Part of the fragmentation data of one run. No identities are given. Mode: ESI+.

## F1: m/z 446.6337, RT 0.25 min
138.0552 100
279.0400 83
261.0272 42
168.0651 30
158.9973 28
126.0542 27
365.1047 26
177.0070 24
144.0660 23
186.0759 21
219.0191 21
204.0867 20
189.0066 18
201.0070 17
170.9973 16
321.0498 15
98.9749 15
237.0273 14

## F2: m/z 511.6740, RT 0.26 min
365.1049 100
366.1078 14
367.1096 6
347.0953 5
138.0539 4

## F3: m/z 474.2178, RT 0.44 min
132.1019 100
86.0970 55
145.0487 13
133.1037 12
97.0247 7
163.0624 7
127.0377 6
261.0317 4

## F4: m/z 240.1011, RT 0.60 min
240.1029 100
115.0571 14
196.1102 14
168.0781 13
141.0695 12
166.0655 10
194.0938 10
212.1040 8
157.0645 7
130.8670 7
156.0844 7
212.1337 7
129.0683 7
105.0865 7
192.9745 7
168.9296 6
103.0323 6
142.0686 6

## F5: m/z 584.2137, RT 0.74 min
365.1042 100
366.1067 14
275.0147 11
379.8829 10
398.9776 9
429.0410 9
319.9837 9
347.1009 9
399.4424 9
396.8839 8
411.3814 8
433.1394 8
280.0516 8
540.9133 8
242.0928 7
379.0116 7
502.0489 7
465.1905 7

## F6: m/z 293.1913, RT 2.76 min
202.1071 100
145.0499 72
102.0903 65
123.1163 42
128.1092 20
99.0440 18
203.1107 16
101.0227 11
98.9869 9
126.0570 9
98.9493 8
148.9897 8
221.9557 8
101.0405 8
85.0646 8
246.0399 7
193.1426 7
168.9814 7

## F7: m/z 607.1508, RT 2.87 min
301.0736 100
302.0763 13
329.0685 10
226.0204 7
447.6848 7
515.0433 6
418.0439 5
293.0322 5
494.4428 5
175.9773 5
127.0385 5
329.2374 5
549.8766 5
386.8373 5
239.1445 5
396.8278 5
263.9751 5
537.0128 5

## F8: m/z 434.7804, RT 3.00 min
202.1071 100
145.0488 46
102.0923 39
123.1159 31
184.1692 18
193.1387 17
284.1838 17
402.2027 16
203.1096 13
81.9601 12
162.0791 12
228.1261 12
127.8646 12
285.1937 11
347.1234 11
310.1679 11
194.1418 10
110.0989 10

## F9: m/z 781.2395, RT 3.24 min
473.1304 100
311.0801 98
353.0893 85
635.1828 47
156.0767 31
318.0669 29
636.1865 28
354.0922 23
455.1139 17
474.1360 16
312.0832 15
156.0293 14
620.1821 11
781.2430 10
437.1169 10
419.1072 10
635.2606 10
238.1208 10

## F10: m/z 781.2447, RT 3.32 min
473.1325 100
311.0814 52
635.1823 43
353.0919 36
156.0785 16
354.0929 15
312.0817 15
474.1399 15
313.0793 13
102.0580 13
318.0630 12
475.1434 12
637.1964 9
636.1855 9
246.0395 9
157.0792 9
438.1153 9
91.0453 8

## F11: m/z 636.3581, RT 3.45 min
110.0706 100
208.1092 69
183.1494 59
294.1800 41
588.3490 41
420.2301 39
448.2286 37
393.2128 36
209.0931 36
205.1201 36
322.1790 33
181.0993 31
589.3520 30
334.1854 29
252.1070 29
420.7290 29
365.2145 26
180.1122 21

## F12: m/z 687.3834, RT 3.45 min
119.0802 100
183.1490 99
230.1152 98
211.1435 70
195.0766 51
282.1798 50
365.6993 49
448.2283 45
334.1873 42
365.2064 40
252.1089 37
202.1195 34
298.1726 30
207.0838 26
159.1105 26
415.2539 26
431.2004 25
308.1865 25

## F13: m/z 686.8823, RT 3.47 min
119.0815 100
230.1130 90
183.1502 77
211.1436 67
413.7337 58
252.1111 55
282.1797 44
195.0777 37
519.2697 35
205.1173 34
365.2054 34
572.3240 32
334.1860 27
448.2332 25
231.1138 23
212.1045 23
202.1172 23
415.2517 19

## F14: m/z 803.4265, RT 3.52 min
345.1768 100
226.1189 61
198.1234 30
328.1506 26
248.1237 24
346.1784 24
230.1106 21
231.0994 19
377.2124 17
294.1757 16
598.3036 14
600.3172 14
213.0856 13
726.3463 12
339.2046 11
487.2292 11
257.1270 11
436.2550 10

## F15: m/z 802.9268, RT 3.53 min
345.1748 100
226.1173 64
377.2162 30
453.2143 25
198.1223 25
327.1614 25
346.1799 24
230.1125 23
328.1481 19
581.2729 19
470.2364 19
349.1853 19
183.1478 18
346.2199 17
95.0631 17
131.1173 17
584.8741 16
271.0304 15

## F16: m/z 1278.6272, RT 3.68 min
1278.6215 100
858.9092 21
204.0869 19
858.3934 15
211.1419 14
229.1594 13
1129.1146 12
1160.5784 12
1043.4761 12
183.1508 10
1259.7847 10
1001.7245 10
817.5209 9
223.1062 9
253.1531 9
1273.2756 9
729.3544 9
1201.2010 9

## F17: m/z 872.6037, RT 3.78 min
286.1760 100
157.1329 47
183.1472 29
185.1303 20
211.1438 15
86.0959 15
843.4255 11
129.1020 11
287.1789 10
189.1253 10
814.4433 8
226.0853 8
187.1447 8
149.1572 8
645.2985 8
182.1284 7
117.1047 7
645.8390 7

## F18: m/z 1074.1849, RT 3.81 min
286.1763 100
211.1443 22
183.1488 17
212.1483 12
287.1806 8
189.1278 7
385.2398 7
204.0802 7
244.0950 6
667.2768 6
903.8694 6
132.9195 5
504.7920 5
197.1362 5
168.1272 5
125.0658 5
161.0935 5
821.6923 5

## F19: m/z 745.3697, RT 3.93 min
286.1770 100
183.1494 70
211.1436 32
177.0659 18
668.2816 18
324.1685 17
189.1262 17
610.7642 17
102.0582 17
183.1858 16
212.1476 16
700.4769 16
136.0779 16
156.0697 16
328.2362 16
384.1414 16
170.1204 15
213.0875 15

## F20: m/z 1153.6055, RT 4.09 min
280.1646 100
1144.6566 73
205.1205 63
426.2364 60
298.1749 54
1143.6510 52
862.4723 51
197.1286 50
252.1096 48
470.2711 46
572.8272 46
498.1826 45
863.4805 45
169.1346 43
282.1767 42
572.3229 42
682.8799 42
611.2678 41

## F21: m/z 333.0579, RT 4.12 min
333.0589 100
137.0933 17
141.0975 13
177.0482 13
69.9685 11
118.0816 11
230.9378 11
108.0481 10
271.0233 10
249.0042 10
257.1437 10
239.9968 10
124.1104 9
149.0579 9
224.0987 9
119.0817 8
328.0656 8
169.0203 7

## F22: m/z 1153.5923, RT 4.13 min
333.0573 100
334.0597 21
355.0360 17
311.0833 15
159.1117 11
572.3357 11
353.1811 10
598.3260 10
129.0974 10
298.1582 10
818.9188 9
871.0331 9
989.8977 9
980.9868 9
317.1690 9
367.1357 9
208.0623 9
333.1300 9

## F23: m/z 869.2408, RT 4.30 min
227.1747 100
199.1799 98
729.4055 76
282.1790 69
205.1189 69
197.1259 67
169.1346 60
413.7329 60
159.1146 55
110.0716 55
183.1472 53
485.2289 52
230.1132 50
228.1322 49
228.1781 46
252.1059 44
136.0769 44
414.2382 42

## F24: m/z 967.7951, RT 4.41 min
226.1208 100
339.2038 51
101.0735 43
183.1513 38
197.1284 36
526.3390 33
298.1767 32
84.0793 31
763.4018 30
280.1660 30
329.1727 29
538.8356 29
252.1047 28
230.1123 28
233.1263 27
426.2349 27
846.4153 26
365.2058 26

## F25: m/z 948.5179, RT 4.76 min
381.2136 100
286.1382 78
211.1444 68
268.1297 52
183.1520 43
399.2245 39
157.0964 36
226.1185 30
169.1347 30
245.1265 30
217.1337 28
354.1715 27
212.1443 27
185.0921 26
278.1913 24
371.2335 23
339.2007 23
110.0707 23

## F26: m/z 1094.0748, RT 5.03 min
226.1185 100
286.1389 54
436.2518 44
211.1438 40
183.1491 39
323.1729 30
399.2220 29
268.1302 29
381.2104 28
345.1790 25
110.0713 24
327.1668 24
371.2300 23
245.1286 23
197.1287 23
169.1333 22
453.2461 21
511.2855 21

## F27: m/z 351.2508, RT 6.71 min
351.2507 100
349.2336 22
152.0802 11
164.1052 10
151.1109 10
335.1771 10
149.0920 10
307.2033 10
93.8944 10
137.0980 9
189.0383 9
290.1956 9
121.1009 9
110.0428 9
100.9928 9
136.0504 9
111.0450 8
227.1422 8

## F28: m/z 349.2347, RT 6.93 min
349.2350 100
262.2217 16
110.1086 16
107.0891 13
263.2012 13
145.0682 12
123.0422 12
137.1117 11
190.1191 11
95.0845 11
230.1415 11
145.1017 10
48.0553 10
102.0903 10
175.1113 10
231.1257 10
173.0576 10
295.2216 10

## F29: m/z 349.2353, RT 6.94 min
349.2351 100
209.1160 18
308.2523 11
266.1537 8
157.0994 8
195.1374 7
175.1177 7
143.0877 7
265.1421 7
161.0910 7
209.1593 7
161.0683 6
178.1228 6
149.0601 6
54.0481 6
238.1716 6
163.0726 6
171.0754 6

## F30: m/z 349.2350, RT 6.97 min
349.2330 100
235.1317 14
96.0775 10
129.0699 10
347.2311 10
158.0850 9
161.1363 9
212.1623 9
121.0674 8
187.0015 8
127.9184 8
280.2211 8
91.0535 8
184.9386 8
107.9526 7
154.1335 7
121.1005 7
145.0991 7

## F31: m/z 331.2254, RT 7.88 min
331.2235 100
105.0723 17
131.0867 14
133.0995 13
137.0944 10
91.0543 9
147.1231 9
93.0736 9
141.0691 9
107.0830 9
162.1476 9
245.2241 9
95.0839 8
96.9957 8
128.0604 8
141.1282 8
203.1404 8
98.1030 8

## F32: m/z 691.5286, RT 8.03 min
691.5293 100
241.0215 9
240.1300 9
359.2437 7
405.2134 4
360.2422 4
239.2370 4
479.2510 3
359.7468 3
461.2379 3
379.2613 3
241.1290 3
453.2993 2
313.2753 2
407.2097 2
243.0166 2
240.2402 2
435.2886 2

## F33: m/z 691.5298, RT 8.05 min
691.5277 100
379.2603 9
241.0232 8
405.2116 8
240.1259 7
243.0150 7
239.2348 7
359.2495 6
479.2510 5
360.2407 5
208.9945 5
221.2355 5
101.0365 5
349.2339 5
172.1696 5
69.0398 4
123.1178 4
97.1013 4

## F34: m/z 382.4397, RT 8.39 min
382.4387 100
214.2553 14
77.8924 8
345.3810 8
140.0037 8
113.0130 8
191.1069 7
212.2358 7
240.9652 7
193.9645 6
171.0082 6
186.0027 6
220.0378 6
249.8932 6
156.9823 6
154.0547 6
260.2488 6
163.0472 6

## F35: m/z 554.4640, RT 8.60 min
223.0633 100
355.0710 90
299.0634 65
285.0104 55
226.0419 36
300.0624 30
371.1007 30
225.0457 25
356.0736 25
227.0427 16
281.0540 16
361.0291 15
357.0726 15
359.0322 14
286.0095 13
344.9872 12
145.1067 12
334.2604 11

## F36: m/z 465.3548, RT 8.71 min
465.3519 100
327.2197 16
184.8875 14
95.0845 13
212.0500 12
405.2842 12
372.3273 12
301.2152 12
101.0745 11
108.0415 11
139.0388 11
191.8966 11
172.1012 11
209.0646 11
137.1350 10
191.1785 10
255.0957 10
353.2305 10

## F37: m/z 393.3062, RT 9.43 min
149.0265 100
393.3033 42
150.0309 18
281.1796 13
133.9191 10
90.9761 8
141.0769 8
179.0701 8
259.1401 8
357.2484 8
241.1715 8
124.9998 8
209.1613 8
177.0461 8
189.1762 7
179.1924 7
322.3175 7
217.8985 7

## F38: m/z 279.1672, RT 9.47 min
149.0277 100
201.0503 25
167.0373 16
219.0659 14
240.2657 12
85.0321 11
150.0261 10
191.0990 10
123.0808 9
121.0341 8
149.0909 8
164.9150 8
128.0660 8
107.0919 7
234.1426 7
179.0863 7
203.0919 7
118.0758 7

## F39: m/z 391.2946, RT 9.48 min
149.0269 100
150.0309 25
391.2895 19
264.2720 15
389.3443 11
171.1278 10
167.0386 10
221.1153 10
112.0506 9
192.1254 9
167.0900 9
184.8926 9
137.0623 9
389.2136 8
312.1866 8
189.1529 8
109.1032 7
135.1282 7

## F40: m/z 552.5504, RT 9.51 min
270.2863 100
309.2873 92
552.5479 88
550.6423 63
310.2917 45
271.2888 15
137.1412 14
339.1904 13
203.0922 12
254.1450 12
149.1421 12
352.3192 12
213.9883 11
289.2998 11
419.2079 11
333.0169 11
549.4299 11
153.1279 10

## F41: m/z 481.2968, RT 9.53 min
481.2949 100
184.8958 14
228.8983 11
133.1022 11
219.1840 9
425.3640 9
236.0663 8
219.0634 8
233.2405 8
341.1593 8
111.0490 8
479.3236 8
424.3273 8
172.1019 8
271.2480 8
107.9703 7
182.9007 7
267.1905 7

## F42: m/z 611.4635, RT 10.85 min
611.4620 100
331.2238 75
609.4225 71
608.4186 41
332.2290 29
133.0844 15
608.4911 11
226.1539 10
567.4869 9
604.2081 9
191.1838 9
483.1925 9
169.0950 9
145.0848 9
184.9873 9
333.2316 9
80.9464 9
591.7302 9

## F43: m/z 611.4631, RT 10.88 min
611.4635 100
331.2247 73
609.4231 15
332.2266 12
608.4177 8
111.0457 8
191.0327 8
261.8514 7
444.9599 7
283.2575 7
469.2982 7
609.4977 7
366.2227 6
199.1480 6
233.1213 6
184.8954 6
475.3074 6
117.0917 6

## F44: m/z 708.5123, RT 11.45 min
495.2653 100
607.3892 92
551.3275 81
663.4526 45
552.3304 33
608.3936 33
664.4555 26
439.2025 23
496.2663 18
665.4625 13
553.3270 11
497.2782 7
440.2042 7
291.2289 6
609.3962 6
706.4727 6
240.0838 5
360.2751 4

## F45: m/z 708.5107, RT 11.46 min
551.3300 100
607.3906 88
495.2655 86
663.4535 72
608.3943 41
496.2696 41
664.4557 40
552.3315 35
439.2040 16
609.3989 9
553.3338 8
665.4553 8
440.2107 5
608.5090 5
383.1460 5
607.4956 5
708.5064 4
610.3942 4

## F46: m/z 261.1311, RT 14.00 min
261.1315 100
183.0897 17
161.0952 14
220.1735 12
128.0624 10
105.0728 10
259.1163 9
90.9739 9
143.0852 8
208.1284 8
163.9062 8
203.1400 8
117.0724 7
121.0634 7
131.0035 7
247.1667 7
135.0824 7
166.9872 7

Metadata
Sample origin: Homo sapiens
Acquired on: maXis
Study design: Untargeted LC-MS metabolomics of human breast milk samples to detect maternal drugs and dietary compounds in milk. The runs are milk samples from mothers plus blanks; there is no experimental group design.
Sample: method: RPLC positive mode, maXis impact HD; material: breast milk
Data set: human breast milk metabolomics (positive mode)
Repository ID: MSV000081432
